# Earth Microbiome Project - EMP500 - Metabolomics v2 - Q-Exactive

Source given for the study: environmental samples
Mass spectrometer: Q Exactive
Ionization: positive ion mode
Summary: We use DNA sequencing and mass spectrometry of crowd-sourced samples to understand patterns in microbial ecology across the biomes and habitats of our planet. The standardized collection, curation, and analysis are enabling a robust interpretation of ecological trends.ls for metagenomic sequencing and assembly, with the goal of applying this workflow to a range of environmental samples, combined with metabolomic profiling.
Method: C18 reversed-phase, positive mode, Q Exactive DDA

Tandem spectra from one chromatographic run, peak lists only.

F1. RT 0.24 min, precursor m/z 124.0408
high: [101.0251]
mid: [119.0359,119.0190,100.0244,83.0143]
low: [124.0409,118.0349,114.0400,102.0221,78.0094,77.0087,59.9992]

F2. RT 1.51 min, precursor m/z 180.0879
high: [180.0881,105.0335]
mid: [174.9850]
low: [109.1181,95.0489]

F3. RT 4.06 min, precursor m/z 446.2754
high: [446.2756]
mid: [136.0619]
low: [419.0200,150.0577,105.0847]

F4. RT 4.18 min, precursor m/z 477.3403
high: [380.3313]
mid: [398.3419]

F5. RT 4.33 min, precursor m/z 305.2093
high: [305.2083]
mid: [134.0960,95.0854]
low: [287.1999,249.7397,195.9930,176.9347,171.1166,145.1013,135.1174,121.1014,119.0857,109.1015,107.0858,105.0701,84.0810,81.0703,67.0545]

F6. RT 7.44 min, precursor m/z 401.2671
high: [401.2669]
mid: [95.0856,81.0701]
low: [319.2664,168.2061,71.0856,57.0704]

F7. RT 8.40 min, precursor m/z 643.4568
high: [317.2090]
mid: [643.4545,349.2349]
low: [335.2208,151.0437]

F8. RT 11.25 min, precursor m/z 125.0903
high: [125.0905]
low: [61.9869]

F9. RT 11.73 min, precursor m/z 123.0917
high: [123.0917]
low: [83.0605,82.0654,77.9785]

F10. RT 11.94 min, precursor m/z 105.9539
high: [97.0078,64.9277]
mid: [99.0034,78.9973]
low: [60.9870]

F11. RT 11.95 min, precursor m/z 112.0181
high: [98.0073,89.0020,70.9421]
mid: [88.9525,88.0043]
low: [106.9630,97.0096,71.9406]

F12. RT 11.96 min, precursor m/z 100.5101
high: [59.9308]
mid: [98.0073,93.9560,90.9478,89.0021,75.9456,72.9375,58.9432,57.9353]
low: [59.0609]

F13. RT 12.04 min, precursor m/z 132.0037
high: [122.0193,113.9638,90.9478,72.9375]
mid: [121.9662,108.9583,99.0033,98.0073,97.0095,90.9033,89.0021,88.0044,62.9295]
low: [117.9597,115.9641,108.9139,80.9929,73.0287]

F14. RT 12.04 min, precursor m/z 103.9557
high: [97.0077]
mid: [78.9973,62.9295]
low: [99.0033,60.9869]

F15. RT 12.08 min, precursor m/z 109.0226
high: [87.0042,67.9353]
mid: [86.0066]
low: [103.9560,96.0094,95.0118,90.9478,85.9456,77.9990,77.0014,72.9375,68.9431]

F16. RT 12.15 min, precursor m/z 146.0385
high: [123.9645,123.0229,122.0193]
mid: [124.0151,122.9699,121.9663,118.9674,97.0077,64.9276]
low: [142.0256,122.9627,105.9539,104.9075,104.0088,102.9896,90.9477,78.9971,62.9295]

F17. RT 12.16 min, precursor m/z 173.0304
high: [150.0143,122.0194]
mid: [149.9405,132.0037,99.0035]
low: [149.9858,131.9745,131.9298,90.9032]

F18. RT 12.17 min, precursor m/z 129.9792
high: [87.0042]
mid: [113.9638,97.0077,96.0095,88.9526,77.9990]
low: [120.0235,111.9685,86.0065,70.9422]

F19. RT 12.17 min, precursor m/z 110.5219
high: [87.0042]
mid: [77.9990]
low: [97.0096,96.0094,90.9478,88.0043,72.9374,68.9354]
